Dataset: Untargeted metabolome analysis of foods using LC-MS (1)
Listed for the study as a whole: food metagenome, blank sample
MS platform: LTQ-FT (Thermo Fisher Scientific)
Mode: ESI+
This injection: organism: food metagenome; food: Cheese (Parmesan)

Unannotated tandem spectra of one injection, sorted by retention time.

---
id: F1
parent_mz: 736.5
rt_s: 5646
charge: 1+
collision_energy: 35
peakList:
  247.5: 6
  255.2: 6
  261.3: 6
  264.8: 14
  291.2: 53
  299.1: 9
  309.2: 8
  335.5: 6
  353.3: 11
  361.0: 7
  367.1: 8
  391.2: 12
  411.3: 6
  422.9: 7
  579.3: 14
  617.4: 5
  631.2: 7
  661.5: 20
  665.7: 9
  700.8: 6
  705.4: 100
  709.6: 9

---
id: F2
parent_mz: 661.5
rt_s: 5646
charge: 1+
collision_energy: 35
peakList:
  264.2: 19
  291.2: 54
  292.3: 20
  315.1: 21
  318.4: 38
  334.6: 29
  335.5: 100
  354.3: 16
  403.3: 34
  425.5: 24
  485.2: 46
  535.1: 84
  536.2: 38
  558.4: 22
  573.8: 66
  574.4: 23
  617.1: 32
  618.4: 84
  636.6: 16
  643.6: 36
  645.8: 54
  661.6: 20

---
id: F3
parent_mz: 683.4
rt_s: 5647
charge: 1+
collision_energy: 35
peakList:
  215.1: 2
  243.2: 3
  257.2: 3
  271.3: 4
  287.3: 5
  315.4: 2
  331.3: 7
  391.4: 6
  419.4: 19
  420.4: 4
  435.3: 13
  436.5: 2
  463.3: 9
  557.4: 28
  558.6: 10
  559.5: 3
  597.5: 100
  598.5: 36
  599.5: 12
  611.5: 4
  612.6: 4
  683.6: 78

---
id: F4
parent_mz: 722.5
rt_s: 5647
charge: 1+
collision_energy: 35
peakList:
  291.3: 7
  335.2: 3
  353.2: 3
  579.3: 3
  617.3: 2
  661.4: 4
  705.3: 100
  706.3: 39

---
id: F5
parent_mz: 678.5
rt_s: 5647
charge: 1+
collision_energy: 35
peakList:
  291.3: 7
  309.1: 2
  335.1: 3
  353.1: 2
  535.3: 3
  573.4: 3
  617.3: 4
  661.3: 100
  662.3: 32

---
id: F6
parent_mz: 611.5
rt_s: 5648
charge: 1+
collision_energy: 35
peakList:
  383.5: 26
  400.9: 5
  467.5: 100
  485.1: 41

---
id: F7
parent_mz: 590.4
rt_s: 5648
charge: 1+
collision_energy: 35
peakList:
  291.2: 4
  447.3: 5
  573.3: 100

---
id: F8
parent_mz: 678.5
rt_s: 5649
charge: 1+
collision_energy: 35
peakList:
  291.2: 5
  309.1: 2
  335.1: 4
  535.3: 2
  573.3: 3
  617.3: 3
  661.4: 100
  662.4: 34

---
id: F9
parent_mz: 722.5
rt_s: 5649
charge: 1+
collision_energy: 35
peakList:
  291.2: 5
  309.1: 3
  335.1: 4
  579.2: 3
  617.3: 2
  661.4: 4
  705.3: 100
  706.5: 29

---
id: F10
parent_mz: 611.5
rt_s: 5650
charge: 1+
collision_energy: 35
peakList:
  383.4: 25
  401.2: 5
  467.5: 100
  485.1: 33

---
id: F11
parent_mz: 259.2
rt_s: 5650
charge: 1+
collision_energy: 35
peakList:
  88.4: 6
  94.8: 2
  112.4: 3
  121.0: 7
  149.4: 6
  154.9: 6
  173.3: 12
  175.3: 9
  184.6: 8
  213.2: 5
  230.9: 14
  241.1: 100
  241.7: 6

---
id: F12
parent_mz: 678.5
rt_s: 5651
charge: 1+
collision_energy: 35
peakList:
  291.2: 6
  309.1: 2
  335.1: 3
  535.2: 3
  573.3: 3
  617.4: 3
  661.3: 100
  662.4: 34

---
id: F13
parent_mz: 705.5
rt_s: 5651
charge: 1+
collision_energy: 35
peakList:
  221.0: 11
  247.4: 6
  275.6: 16
  291.2: 100
  297.1: 12
  343.2: 18
  353.2: 9
  361.4: 7
  379.4: 15
  389.4: 15
  397.2: 15
  413.4: 14
  469.4: 11
  489.5: 6
  491.4: 8
  529.2: 17
  579.1: 17
  617.4: 29
  626.6: 10
  638.2: 7
  661.5: 40
  687.2: 9

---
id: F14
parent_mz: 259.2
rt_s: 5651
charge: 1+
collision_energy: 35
peakList:
  161.2: 3
  241.2: 100

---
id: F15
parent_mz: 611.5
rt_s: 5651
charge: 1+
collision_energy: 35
peakList:
  383.4: 25
  401.0: 8
  467.6: 100
  485.1: 34

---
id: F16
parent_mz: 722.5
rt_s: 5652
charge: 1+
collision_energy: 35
peakList:
  291.3: 8
  309.1: 3
  335.1: 5
  353.2: 3
  579.3: 4
  617.3: 3
  661.4: 4
  705.3: 100

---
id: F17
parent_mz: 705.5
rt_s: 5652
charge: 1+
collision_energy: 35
peakList:
  235.2: 13
  255.3: 20
  265.2: 14
  291.2: 100
  299.3: 14
  317.2: 17
  322.3: 13
  335.2: 24
  343.2: 20
  353.1: 11
  405.3: 11
  469.1: 11
  485.6: 10
  501.6: 19
  529.4: 33
  573.3: 31
  599.2: 13
  601.1: 12
  617.1: 26
  617.7: 18
  661.4: 66
  687.1: 39

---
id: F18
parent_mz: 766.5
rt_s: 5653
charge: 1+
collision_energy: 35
peakList:
  291.2: 8
  309.1: 3
  335.2: 3
  623.4: 7
  661.5: 4
  705.3: 5
  749.4: 100

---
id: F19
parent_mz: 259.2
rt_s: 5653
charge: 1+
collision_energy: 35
peakList:
  241.1: 100

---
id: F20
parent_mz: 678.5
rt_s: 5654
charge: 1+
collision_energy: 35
peakList:
  291.3: 6
  335.2: 5
  535.3: 3
  573.3: 2
  617.4: 3
  661.3: 100

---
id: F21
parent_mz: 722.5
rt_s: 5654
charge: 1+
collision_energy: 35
peakList:
  291.2: 7
  317.3: 2
  335.2: 4
  579.3: 3
  617.3: 4
  661.4: 4
  705.4: 100

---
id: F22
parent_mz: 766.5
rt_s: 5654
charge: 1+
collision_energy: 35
peakList:
  265.0: 4
  291.1: 8
  335.2: 6
  353.2: 7
  361.2: 4
  379.0: 2
  397.1: 5
  441.3: 4
  513.4: 4
  617.5: 3
  623.4: 4
  705.3: 7
  749.4: 100

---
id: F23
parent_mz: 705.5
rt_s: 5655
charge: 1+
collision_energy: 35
peakList:
  219.2: 12
  247.1: 15
  261.4: 16
  291.3: 100
  299.0: 24
  335.1: 12
  343.2: 15
  385.5: 12
  397.3: 29
  405.2: 11
  426.9: 10
  430.7: 10
  431.4: 17
  447.2: 14
  485.2: 22
  529.2: 14
  535.3: 13
  567.0: 21
  573.3: 52
  579.2: 16
  661.3: 46
  687.5: 37

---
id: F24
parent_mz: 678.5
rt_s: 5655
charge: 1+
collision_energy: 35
peakList:
  291.2: 6
  335.2: 3
  535.3: 3
  573.3: 2
  617.3: 4
  661.3: 100

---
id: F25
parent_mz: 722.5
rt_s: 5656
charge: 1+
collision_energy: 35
peakList:
  291.3: 7
  309.0: 3
  335.1: 4
  573.5: 2
  579.3: 2
  617.3: 4
  661.4: 3
  705.3: 100

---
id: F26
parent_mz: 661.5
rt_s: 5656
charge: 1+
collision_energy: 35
peakList:
  221.0: 14
  235.0: 16
  247.3: 11
  255.2: 14
  265.1: 17
  279.1: 11
  291.3: 100
  299.0: 11
  309.2: 12
  317.4: 14
  323.2: 14
  335.2: 46
  343.1: 9
  379.1: 10
  403.3: 10
  425.0: 13
  491.3: 10
  529.3: 14
  535.3: 32
  573.4: 47
  617.5: 55
  643.3: 11

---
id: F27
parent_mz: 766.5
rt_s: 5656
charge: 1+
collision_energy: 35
peakList:
  265.1: 2
  291.0: 7
  309.0: 3
  335.2: 5
  353.1: 4
  378.2: 2
  397.1: 4
  411.5: 3
  467.2: 4
  485.3: 5
  513.4: 2
  599.2: 2
  623.2: 5
  661.3: 6
  705.4: 7
  731.0: 3
  748.7: 11
  749.4: 100

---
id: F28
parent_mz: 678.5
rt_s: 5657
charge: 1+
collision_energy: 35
peakList:
  291.3: 6
  335.2: 3
  535.3: 4
  573.4: 4
  617.4: 5
  661.4: 100

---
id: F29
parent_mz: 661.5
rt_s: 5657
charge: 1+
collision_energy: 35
peakList:
  209.3: 8
  221.1: 9
  247.2: 28
  252.8: 8
  265.1: 7
  291.3: 100
  297.0: 9
  299.1: 18
  309.2: 24
  317.3: 19
  323.2: 8
  335.0: 46
  353.1: 15
  405.1: 10
  425.1: 10
  447.3: 7
  485.1: 7
  491.4: 9
  535.2: 31
  573.3: 39
  617.3: 54
  643.0: 14

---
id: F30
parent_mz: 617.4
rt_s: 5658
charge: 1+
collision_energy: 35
peakList:
  191.0: 24
  210.9: 10
  221.0: 17
  235.1: 19
  247.2: 38
  253.0: 9
  265.1: 8
  279.1: 18
  289.1: 11
  291.1: 75
  299.2: 14
  309.2: 11
  335.1: 100
  379.4: 21
  403.3: 17
  485.4: 12
  490.7: 11
  491.3: 66
  511.0: 19
  524.9: 10
  529.3: 76
  573.3: 52

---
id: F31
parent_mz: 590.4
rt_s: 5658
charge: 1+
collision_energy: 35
peakList:
  291.2: 4
  379.0: 2
  447.2: 4
  485.3: 3
  572.7: 8
  573.3: 100

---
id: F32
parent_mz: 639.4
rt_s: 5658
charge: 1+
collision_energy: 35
peakList:
  183.3: 2
  205.1: 2
  243.2: 6
  287.2: 14
  303.2: 2
  347.3: 2
  375.4: 24
  376.2: 4
  391.3: 9
  392.4: 4
  393.5: 4
  407.3: 2
  411.4: 2
  419.4: 11
  513.5: 29
  514.5: 5
  553.5: 100
  554.5: 27
  567.5: 7
  568.5: 6
  621.4: 8
  639.7: 6

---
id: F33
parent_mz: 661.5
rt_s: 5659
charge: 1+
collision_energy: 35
peakList:
  221.2: 7
  247.3: 8
  255.2: 11
  265.0: 12
  291.1: 100
  299.1: 22
  309.2: 18
  315.2: 6
  317.1: 8
  323.0: 6
  335.1: 51
  343.3: 6
  353.1: 16
  397.1: 9
  423.2: 10
  529.5: 9
  535.2: 43
  555.3: 6
  573.3: 29
  617.4: 54
  643.0: 12
  643.9: 7

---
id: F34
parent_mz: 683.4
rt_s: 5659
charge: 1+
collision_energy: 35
peakList:
  243.1: 4
  244.1: 2
  271.2: 4
  287.3: 3
  315.3: 4
  331.2: 5
  347.3: 4
  375.3: 4
  391.2: 2
  419.4: 12
  420.4: 3
  435.4: 6
  463.4: 6
  557.4: 25
  597.5: 100
  598.5: 22
  611.4: 2
  664.8: 3
  665.5: 5
  683.6: 7

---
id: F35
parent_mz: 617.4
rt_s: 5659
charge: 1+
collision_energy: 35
peakList:
  219.0: 15
  221.0: 12
  235.2: 10
  247.1: 32
  255.1: 26
  257.5: 13
  261.0: 13
  264.9: 16
  291.2: 100
  299.2: 20
  309.2: 22
  317.1: 17
  335.1: 89
  352.9: 10
  359.3: 12
  397.2: 15
  423.2: 10
  485.2: 36
  491.2: 93
  529.2: 36
  573.4: 49
  599.0: 13

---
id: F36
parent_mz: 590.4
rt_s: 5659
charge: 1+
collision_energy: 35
peakList:
  291.2: 4
  334.9: 3
  447.3: 3
  485.4: 3
  529.4: 2
  573.4: 100

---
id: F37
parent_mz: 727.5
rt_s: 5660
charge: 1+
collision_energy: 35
peakList:
  213.4: 3
  271.2: 4
  272.3: 5
  303.4: 3
  331.2: 5
  354.4: 3
  375.5: 9
  391.3: 6
  403.0: 4
  447.0: 3
  463.3: 18
  464.7: 6
  479.4: 7
  507.0: 3
  507.6: 7
  601.3: 19
  641.6: 100
  642.6: 19
  655.6: 8
  708.6: 4
  709.2: 3
  727.8: 4

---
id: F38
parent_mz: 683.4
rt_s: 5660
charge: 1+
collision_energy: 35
peakList:
  199.1: 3
  243.3: 4
  244.1: 3
  271.2: 3
  273.2: 4
  287.2: 7
  315.2: 4
  331.3: 9
  375.3: 4
  391.5: 4
  419.3: 21
  420.5: 4
  435.4: 6
  463.4: 9
  557.5: 24
  558.4: 9
  597.5: 100
  598.5: 32
  611.5: 4
  639.8: 3
  665.4: 3
  683.6: 4

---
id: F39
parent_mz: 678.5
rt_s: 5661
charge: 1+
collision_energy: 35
peakList:
  291.1: 3
  292.3: 3
  335.2: 2
  536.3: 3
  574.3: 3
  575.3: 2
  618.3: 3
  662.3: 100
  663.4: 46

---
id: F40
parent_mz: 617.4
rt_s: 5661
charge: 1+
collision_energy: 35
peakList:
  221.0: 11
  247.3: 22
  255.2: 10
  265.0: 11
  279.1: 10
  289.2: 8
  291.2: 100
  299.2: 15
  305.2: 7
  309.1: 8
  317.2: 13
  323.1: 11
  335.1: 60
  353.2: 9
  397.2: 15
  422.6: 10
  485.4: 17
  491.3: 60
  511.4: 18
  529.4: 77
  573.3: 35
  599.1: 15

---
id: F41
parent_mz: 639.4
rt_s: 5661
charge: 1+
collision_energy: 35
peakList:
  215.1: 3
  243.2: 3
  271.2: 4
  273.0: 2
  287.2: 6
  315.2: 4
  331.1: 3
  347.3: 5
  359.5: 6
  375.3: 13
  391.4: 12
  403.6: 2
  419.4: 8
  465.3: 2
  495.3: 3
  513.5: 23
  514.4: 12
  553.4: 100
  554.5: 38
  567.5: 13
  568.5: 3
  621.5: 3

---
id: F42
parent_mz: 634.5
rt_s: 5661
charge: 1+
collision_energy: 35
peakList:
  292.1: 3
  336.3: 3
  379.6: 2
  492.3: 3
  529.4: 3
  574.4: 4
  575.4: 4
  618.3: 99
  619.4: 100

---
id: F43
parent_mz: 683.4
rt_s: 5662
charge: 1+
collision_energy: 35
peakList:
  243.1: 3
  271.2: 4
  287.2: 6
  315.5: 3
  331.3: 12
  375.3: 4
  391.4: 6
  419.4: 25
  435.4: 12
  463.4: 7
  557.5: 24
  558.5: 4
  597.5: 100
  598.5: 28
  611.5: 4
  683.7: 6

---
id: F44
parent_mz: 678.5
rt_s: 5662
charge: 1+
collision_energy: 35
peakList:
  291.2: 3
  292.2: 4
  335.3: 4
  336.2: 3
  537.3: 2
  574.9: 3
  618.5: 2
  619.4: 2
  662.3: 100
  663.3: 71

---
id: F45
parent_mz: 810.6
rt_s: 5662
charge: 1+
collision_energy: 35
peakList:
  265.0: 6
  291.4: 5
  315.3: 3
  353.2: 3
  397.3: 4
  667.2: 3
  705.3: 3
  740.1: 6
  742.5: 3
  749.4: 3
  793.4: 100

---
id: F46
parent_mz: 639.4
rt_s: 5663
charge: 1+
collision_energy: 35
peakList:
  199.1: 3
  243.1: 8
  271.2: 6
  287.3: 7
  315.1: 4
  331.5: 4
  347.1: 4
  359.3: 4
  375.4: 21
  376.3: 2
  391.3: 13
  392.3: 3
  419.2: 7
  513.4: 28
  514.5: 8
  539.3: 3
  553.4: 100
  554.5: 26
  567.5: 5
  568.5: 3
  621.5: 3
  639.5: 5

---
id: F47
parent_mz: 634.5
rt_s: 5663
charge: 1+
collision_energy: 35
peakList:
  292.4: 2
  310.4: 2
  335.6: 3
  336.7: 5
  425.1: 2
  492.2: 3
  530.2: 3
  531.5: 2
  575.4: 3
  601.3: 3
  617.6: 5
  618.3: 100
  619.4: 90

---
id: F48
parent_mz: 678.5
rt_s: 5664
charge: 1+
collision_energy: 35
peakList:
  221.0: 2
  265.1: 3
  291.3: 2
  292.3: 3
  309.0: 2
  335.2: 3
  336.2: 3
  337.4: 3
  380.4: 3
  536.4: 3
  574.1: 4
  618.3: 6
  662.3: 100
  663.3: 66

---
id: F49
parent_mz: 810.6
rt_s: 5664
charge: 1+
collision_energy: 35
peakList:
  291.2: 5
  299.3: 3
  335.1: 4
  441.3: 5
  547.6: 2
  555.3: 2
  572.8: 2
  661.4: 3
  667.3: 15
  705.3: 8
  749.2: 4
  775.1: 5
  792.8: 17
  793.5: 100

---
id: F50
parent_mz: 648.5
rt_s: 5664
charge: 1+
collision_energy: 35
peakList:
  207.2: 3
  220.9: 3
  223.5: 2
  235.0: 2
  247.1: 3
  265.1: 4
  278.8: 3
  291.3: 18
  317.3: 5
  335.1: 7
  367.3: 3
  378.9: 3
  491.2: 10
  529.5: 7
  573.4: 8
  617.3: 100
  629.7: 2
  630.6: 2

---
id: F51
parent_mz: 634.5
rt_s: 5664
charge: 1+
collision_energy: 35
peakList:
  291.3: 3
  292.3: 2
  335.5: 2
  336.3: 2
  492.3: 3
  493.3: 2
  530.3: 3
  531.4: 3
  574.4: 2
  617.7: 4
  618.4: 71
  619.3: 100

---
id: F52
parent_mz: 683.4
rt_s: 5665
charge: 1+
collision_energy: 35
peakList:
  243.2: 5
  271.2: 4
  287.2: 10
  315.3: 11
  331.2: 12
  347.2: 9
  375.2: 4
  405.3: 8
  419.5: 29
  420.5: 8
  435.4: 13
  463.4: 6
  557.4: 32
  558.3: 6
  583.4: 5
  597.5: 100
  598.5: 44
  599.4: 9
  611.4: 8
  647.9: 3
  667.6: 3
  683.5: 78

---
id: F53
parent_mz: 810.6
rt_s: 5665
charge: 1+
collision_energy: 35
peakList:
  291.2: 11
  297.3: 2
  309.3: 3
  335.2: 5
  423.3: 2
  485.4: 4
  667.3: 3
  749.6: 2
  793.3: 100
  794.0: 3

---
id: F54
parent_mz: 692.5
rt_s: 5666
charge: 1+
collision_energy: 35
peakList:
  247.3: 8
  255.1: 15
  265.1: 7
  291.2: 71
  309.2: 9
  321.4: 5
  335.3: 19
  349.4: 7
  379.2: 9
  385.3: 6
  397.4: 8
  434.5: 9
  441.0: 18
  442.1: 6
  479.5: 6
  535.2: 20
  551.4: 11
  573.2: 14
  617.5: 11
  661.4: 100
  674.4: 9
  675.5: 5

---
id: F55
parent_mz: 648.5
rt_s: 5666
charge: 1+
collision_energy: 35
peakList:
  235.3: 3
  245.1: 3
  247.3: 3
  265.0: 6
  289.2: 3
  291.3: 22
  335.2: 17
  403.3: 4
  441.3: 4
  485.2: 3
  491.2: 9
  529.3: 4
  562.8: 2
  573.2: 6
  617.4: 100

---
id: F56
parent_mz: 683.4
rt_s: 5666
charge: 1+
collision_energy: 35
peakList:
  243.2: 5
  271.3: 4
  287.2: 8
  303.1: 3
  315.2: 4
  331.2: 6
  332.2: 3
  347.2: 4
  359.5: 3
  375.3: 4
  419.4: 25
  420.3: 4
  435.4: 10
  463.4: 6
  557.4: 28
  558.5: 7
  597.5: 100
  598.5: 39
  599.4: 10
  611.7: 4
  612.4: 4
  683.6: 58

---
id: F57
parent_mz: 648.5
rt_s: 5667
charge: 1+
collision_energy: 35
peakList:
  168.1: 5
  211.3: 4
  218.9: 3
  220.9: 2
  265.0: 4
  279.0: 3
  291.3: 28
  317.1: 3
  333.5: 3
  334.7: 7
  335.5: 3
  353.3: 3
  403.7: 4
  491.1: 11
  511.2: 2
  573.5: 6
  617.3: 100

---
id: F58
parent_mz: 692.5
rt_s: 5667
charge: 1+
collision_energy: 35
peakList:
  221.1: 5
  235.5: 6
  247.1: 11
  270.8: 3
  291.0: 15
  291.6: 6
  309.2: 2
  335.1: 5
  353.2: 7
  423.5: 3
  435.5: 5
  485.5: 2
  491.1: 3
  507.2: 3
  534.4: 3
  573.8: 13
  609.7: 4
  617.5: 11
  643.4: 3
  656.4: 4
  661.4: 100
  674.4: 4

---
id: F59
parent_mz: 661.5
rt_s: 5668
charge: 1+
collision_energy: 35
peakList:
  254.1: 11
  255.3: 19
  265.2: 23
  266.0: 20
  289.3: 14
  291.4: 91
  292.3: 40
  335.1: 56
  336.1: 11
  397.4: 17
  434.3: 9
  470.3: 8
  529.3: 13
  535.3: 15
  536.2: 45
  556.2: 12
  573.3: 34
  574.5: 64
  617.5: 100
  618.3: 30
  626.3: 14
  644.5: 8

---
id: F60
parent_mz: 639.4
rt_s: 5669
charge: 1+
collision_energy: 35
peakList:
  199.2: 4
  243.2: 6
  271.3: 7
  287.2: 12
  288.3: 3
  315.3: 7
  331.2: 6
  347.3: 6
  359.3: 3
  375.3: 24
  376.3: 3
  391.3: 9
  419.4: 5
  420.3: 6
  513.4: 37
  514.5: 29
  553.4: 100
  554.5: 71
  555.4: 15
  567.5: 8
  568.5: 5
  639.6: 78
